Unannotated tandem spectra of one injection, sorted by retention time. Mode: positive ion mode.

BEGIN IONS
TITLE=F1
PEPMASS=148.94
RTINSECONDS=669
148.83 100
134.24 5
132.54 8
131.57 3
130.75 6
120.54 2
116.68 4
104.78 9
103.88 3
101.42 3
END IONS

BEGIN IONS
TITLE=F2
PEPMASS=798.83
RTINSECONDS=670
799.22 22
797.04 25
739.09 66
738.02 80
713.34 21
615.75 25
590.69 100
546.93 47
423.14 27
400.78 26
END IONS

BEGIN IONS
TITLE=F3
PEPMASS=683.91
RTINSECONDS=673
683.81 10
444.73 7
428.74 100
358.44 32
354.79 16
284.57 6
END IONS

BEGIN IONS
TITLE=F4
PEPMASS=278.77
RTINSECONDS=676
278.88 53
268.72 12
260.60 31
242.59 10
233.04 10
209.65 16
204.79 14
204.10 100
166.54 85
148.79 45
END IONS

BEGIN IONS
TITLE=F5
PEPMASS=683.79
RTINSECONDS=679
444.75 4
428.73 100
358.41 29
354.74 16
END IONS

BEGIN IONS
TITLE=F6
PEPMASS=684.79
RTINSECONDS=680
666.55 6
429.80 25
428.77 100
428.16 4
359.43 6
358.44 17
354.78 12
END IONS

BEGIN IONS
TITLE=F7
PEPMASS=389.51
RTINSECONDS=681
375.28 13
371.65 100
369.11 37
360.80 50
357.30 32
303.40 49
296.70 68
278.79 74
232.24 18
167.49 33
END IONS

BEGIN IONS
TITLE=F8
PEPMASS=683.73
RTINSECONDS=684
683.42 8
428.71 100
358.34 42
357.54 6
354.73 19
282.40 6
224.36 4
END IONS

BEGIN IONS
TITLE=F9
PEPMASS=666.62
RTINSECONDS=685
657.30 100
647.95 26
643.83 59
633.64 35
526.30 17
508.76 41
507.61 6
421.66 8
415.32 11
356.10 9
END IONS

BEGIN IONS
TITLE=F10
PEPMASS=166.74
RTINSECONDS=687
166.80 100
164.80 3
152.39 4
148.69 49
138.80 6
124.25 6
122.88 4
120.89 13
119.96 21
104.71 4
END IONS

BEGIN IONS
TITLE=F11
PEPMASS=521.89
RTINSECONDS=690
521.80 9
409.62 100
408.68 4
395.50 52
351.39 7
350.75 6
297.57 10
END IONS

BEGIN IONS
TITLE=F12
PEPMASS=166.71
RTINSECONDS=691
166.80 100
152.59 7
148.79 60
138.81 8
124.65 6
120.88 19
119.81 33
104.92 11
END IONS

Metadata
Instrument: LCQ Advantage
Run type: medium control
Treatment: taurolithocholic acid (TLCA)
Study: Biofilm inhibitor taurolithocholic acid alters colony morphology, specialized metabolism, and virulence of Pseudomonas aeruginosa
